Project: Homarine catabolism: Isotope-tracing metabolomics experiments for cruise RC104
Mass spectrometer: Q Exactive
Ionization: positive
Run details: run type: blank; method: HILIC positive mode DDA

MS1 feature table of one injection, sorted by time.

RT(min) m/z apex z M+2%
23.49 286.891 6.9e3 - -
23.49 368.866 5.1e3 - -
23.51 102.022 3.0e4 - -
23.51 163.029 1.0e4 - -
23.51 181.939 8.3e3 - -
23.54 125.071 2.3e4 - -
23.54 211.952 2.1e4 - -
23.54 221.920 1.0e4 - -
23.56 101.025 2.4e4 - -
23.56 99.988 1.1e4 - -
23.56 142.948 8.3e3 - -
23.56 349.925 6.4e3 - -
23.56 166.071 6.4e3 - -
23.56 344.894 5.3e3 - -
23.58 194.940 1.4e4 - -
23.58 346.858 1.0e4 - -
23.58 165.064 8.5e3 - -
23.61 95.040 1.5e4 - -
23.61 96.024 1.4e4 - -
23.61 117.981 1.0e4 - -
23.61 222.952 8.3e3 - -
23.61 238.954 8.0e3 - -
23.61 120.072 5.8e3 - -
23.61 286.924 5.6e3 - -
23.63 280.911 2.8e4 - -
23.63 218.949 2.0e4 - -
23.63 244.934 1.5e4 - -
23.63 304.902 1.4e4 - -
23.63 134.012 1.3e4 - -
23.63 342.861 1.2e4 - -
23.63 242.910 9.9e3 - -
23.63 261.913 8.7e3 - -
23.63 262.909 8.6e3 - -
23.63 159.061 8.2e3 - -
23.63 164.920 7.3e3 - -
23.63 416.870 6.8e3 - -
23.63 142.086 6.1e3 - -
23.63 151.096 5.8e3 - -
23.65 326.884 3.0e4 - -
23.65 368.840 2.4e4 - -
